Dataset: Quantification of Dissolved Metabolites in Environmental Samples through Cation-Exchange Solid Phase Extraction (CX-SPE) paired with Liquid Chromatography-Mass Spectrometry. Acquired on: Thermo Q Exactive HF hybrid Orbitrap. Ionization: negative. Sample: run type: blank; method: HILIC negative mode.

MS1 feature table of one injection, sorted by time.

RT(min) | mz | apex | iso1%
20.78 | 172.051 | 7.5e4 | -
20.78 | 61.036 | 7.3e4 | -
20.78 | 227.075 | 4.9e4 | -
20.78 | 110.071 | 4.7e4 | -
20.80 | 186.078 | 3.6e5 | -
20.80 | 294.904 | 3.2e5 | -
20.80 | 173.046 | 2.7e5 | -
20.80 | 202.073 | 2.6e5 | -
20.80 | 146.035 | 2.4e5 | -
20.80 | 164.046 | 2.3e5 | -
20.80 | 146.072 | 2.1e5 | -
20.80 | 216.089 | 2.0e5 | -
20.80 | 135.056 | 1.8e5 | -
20.80 | 201.078 | 1.7e5 | -
20.80 | 110.043 | 1.7e5 | -
20.80 | 184.063 | 1.7e5 | -
20.80 | 139.051 | 1.6e5 | -
20.80 | 134.071 | 1.5e5 | -
20.80 | 205.073 | 1.3e5 | -
20.80 | 158.047 | 1.2e5 | -
20.80 | 183.067 | 1.1e5 | -
20.80 | 200.057 | 9.9e4 | -
20.80 | 94.040 | 9.3e4 | -
20.80 | 192.077 | 8.1e4 | -
20.80 | 158.072 | 7.5e4 | -
20.80 | 190.062 | 6.9e4 | -
20.80 | 181.073 | 6.6e4 | -
20.80 | 188.094 | 6.1e4 | -
20.80 | 61.027 | 5.7e4 | -
20.80 | 189.041 | 5.5e4 | -
20.80 | 180.926 | 5.3e4 | -
20.80 | 146.046 | 5.0e4 | -
20.80 | 253.085 | 4.9e4 | -
20.80 | 215.068 | 4.9e4 | -
20.80 | 269.116 | 4.6e4 | -
20.81 | 267.101 | 5.1e4 | -
20.81 | 259.095 | 4.2e4 | -
20.83 | 156.943 | 6.0e4 | -
20.85 | 157.011 | 5.6e4 | -
20.91 | 115.039 | 1.1e5 | -
20.91 | 243.100 | 8.1e4 | -
20.91 | 240.089 | 6.6e4 | -
20.93 | 92.032 | 9.3e4 | -
20.93 | 178.073 | 6.0e4 | -
20.93 | 272.019 | 5.3e4 | -
20.94 | 98.955 | 9.5e4 | -
20.94 | 151.070 | 4.8e4 | -
20.94 | 139.062 | 4.7e4 | -
20.96 | 84.990 | 6.4e4 | -
20.96 | 125.071 | 6.1e4 | -
20.96 | 96.032 | 4.3e4 | -
20.98 | 310.878 | 7.1e4 | -
20.98 | 93.045 | 5.8e4 | -
20.99 | 61.017 | 8.3e4 | -
20.99 | 138.940 | 4.3e4 | -
21.01 | 144.975 | 1.8e5 | -
21.01 | 114.935 | 1.0e5 | -
21.01 | 147.056 | 6.9e4 | -
21.01 | 201.089 | 4.6e4 | -
21.01 | 139.014 | 4.5e4 | -
21.01 | 224.094 | 4.4e4 | -
21.02 | 112.985 | 1.1e5 | -
21.02 | 61.027 | 6.1e4 | -
21.02 | 146.046 | 4.4e4 | -
21.02 | 221.068 | 4.1e4 | -
21.06 | 108.044 | 5.2e4 | -
21.09 | 212.019 | 6.4e4 | -
21.09 | 155.946 | 5.2e4 | -
21.11 | 173.035 | 5.7e4 | -
21.11 | 137.071 | 4.8e4 | -
21.11 | 157.086 | 4.6e4 | -
21.12 | 61.027 | 5.8e4 | -
21.12 | 135.038 | 5.0e4 | -
21.12 | 111.008 | 4.3e4 | -
21.14 | 177.041 | 8.6e4 | -
21.14 | 227.071 | 4.9e4 | -
21.15 | 61.116 | 1.9e5 | -
21.15 | 268.925 | 1.5e5 | -
21.15 | 208.934 | 8.1e4 | -
21.15 | 96.987 | 5.6e4 | -
21.15 | 119.043 | 5.3e4 | -
21.15 | 131.061 | 4.9e4 | -
21.15 | 194.940 | 4.4e4 | -
21.17 | 171.102 | 4.7e4 | -
21.19 | 132.867 | 7.6e4 | -
21.22 | 212.017 | 5.7e4 | -
21.24 | 129.030 | 1.2e5 | -
21.24 | 146.055 | 8.3e4 | -
21.24 | 123.030 | 6.8e4 | -
21.24 | 134.864 | 5.8e4 | -
21.24 | 163.051 | 5.6e4 | -
21.24 | 221.068 | 4.5e4 | -
21.25 | 113.035 | 2.4e5 | -
21.25 | 127.050 | 1.9e5 | -
21.25 | 109.941 | 8.6e4 | -
21.25 | 115.050 | 8.3e4 | -
21.25 | 246.898 | 4.3e4 | -
21.27 | 61.116 | 1.4e5 | -
21.27 | 212.130 | 5.7e4 | -
21.27 | 127.039 | 4.2e4 | -
21.29 | 84.044 | 5.1e4 | -
21.29 | 222.915 | 4.8e4 | -
21.29 | 204.053 | 4.2e4 | -
21.30 | 137.940 | 2.2e5 | -
21.30 | 203.057 | 1.0e5 | -
21.30 | 207.052 | 4.6e4 | -
21.32 | 87.019 | 8.8e4 | -
21.32 | 137.054 | 6.8e4 | -
21.33 | 400.869 | 1.8e5 | -
21.33 | 350.870 | 5.8e4 | -
21.35 | 440.861 | 8.9e4 | -
21.37 | 334.897 | 2.6e5 | -
21.37 | 101.035 | 1.0e5 | -
21.37 | 370.864 | 8.6e4 | -
21.37 | 217.073 | 8.4e4 | -
21.37 | 108.032 | 5.1e4 | -
21.37 | 215.057 | 4.8e4 | -
21.38 | 189.078 | 3.3e5 | -
21.38 | 149.046 | 3.1e5 | -
21.38 | 187.062 | 3.1e5 | -
21.38 | 137.035 | 2.8e5 | -
21.38 | 160.051 | 2.7e5 | -
21.38 | 116.024 | 2.6e5 | -
21.38 | 161.046 | 2.5e5 | -
21.38 | 172.062 | 2.2e5 | -
21.38 | 140.046 | 2.1e5 | -
21.38 | 94.029 | 2.1e5 | -
21.38 | 188.057 | 1.5e5 | -
21.38 | 228.089 | 1.4e5 | -
21.38 | 199.062 | 1.2e5 | -
21.38 | 104.024 | 9.9e4 | -
21.38 | 84.027 | 9.6e4 | -
21.38 | 99.055 | 9.1e4 | -
21.38 | 158.035 | 8.7e4 | -
21.38 | 232.084 | 8.6e4 | -
21.38 | 117.045 | 8.2e4 | -
21.38 | 143.036 | 7.6e4 | -
21.38 | 168.077 | 7.4e4 | -
21.38 | 220.084 | 6.5e4 | -
21.38 | 206.068 | 5.9e4 | -
21.38 | 244.084 | 5.7e4 | -
21.38 | 119.035 | 4.8e4 | -
21.38 | 69.016 | 4.6e4 | -
21.40 | 147.067 | 3.2e5 | -
21.40 | 119.024 | 3.0e5 | -
21.40 | 61.997 | 2.3e5 | -
21.40 | 190.073 | 2.2e5 | -
21.40 | 178.062 | 1.9e5 | -
21.40 | 100.039 | 1.6e5 | -
21.40 | 164.082 | 1.1e5 | -
21.40 | 161.083 | 1.1e5 | -
21.40 | 185.083 | 1.1e5 | -
21.40 | 156.056 | 1.0e5 | -
21.40 | 180.077 | 1.0e5 | -
21.40 | 176.046 | 9.8e4 | -
21.40 | 142.040 | 9.1e4 | -
21.40 | 218.068 | 6.7e4 | -
21.40 | 164.065 | 6.7e4 | -
21.40 | 227.105 | 4.4e4 | -
21.40 | 124.039 | 4.2e4 | -
21.42 | 138.066 | 3.0e5 | -
21.42 | 177.078 | 3.0e5 | -
21.42 | 152.046 | 2.3e5 | -
21.42 | 94.992 | 2.3e5 | -
21.42 | 191.057 | 1.7e5 | -
21.42 | 151.051 | 1.5e5 | -
21.42 | 115.029 | 1.1e5 | -
21.42 | 149.035 | 1.0e5 | -
21.42 | 153.066 | 6.2e4 | -
21.43 | 166.062 | 2.7e5 | -
21.43 | 84.019 | 2.0e5 | -
21.43 | 139.051 | 1.6e5 | -
21.43 | 193.073 | 1.4e5 | -
21.43 | 191.094 | 1.2e5 | -
21.43 | 135.067 | 1.0e5 | -
21.43 | 128.034 | 8.5e4 | -
21.43 | 185.046 | 6.8e4 | -
21.43 | 143.071 | 6.6e4 | -
21.43 | 102.055 | 6.6e4 | -
21.43 | 116.934 | 5.0e4 | -
21.43 | 149.083 | 4.6e4 | -
21.45 | 96.976 | 3.3e5 | -
21.45 | 212.019 | 6.2e4 | -
21.45 | 311.169 | 4.6e4 | -
21.46 | 90.970 | 1.8e5 | -
21.48 | 166.957 | 2.0e5 | -
21.48 | 87.044 | 1.3e5 | -
21.48 | 61.003 | 7.1e4 | -
21.48 | 164.057 | 6.2e4 | -
21.48 | 212.131 | 6.0e4 | -
21.48 | 123.038 | 5.8e4 | -
21.48 | 178.934 | 5.1e4 | -
21.48 | 61.027 | 4.9e4 | -
21.48 | 174.042 | 4.4e4 | -
21.48 | 257.116 | 4.2e4 | -
21.50 | 98.035 | 1.6e5 | -
21.50 | 154.061 | 1.0e5 | -
21.50 | 125.899 | 7.6e4 | -
21.50 | 227.069 | 7.6e4 | -
21.50 | 234.100 | 4.6e4 | -
21.51 | 229.084 | 1.1e5 | -
21.51 | 147.019 | 1.1e5 | -
21.51 | 118.004 | 5.6e4 | -
21.51 | 188.046 | 5.1e4 | -
21.51 | 209.068 | 4.7e4 | -
21.55 | 109.003 | 7.2e4 | -
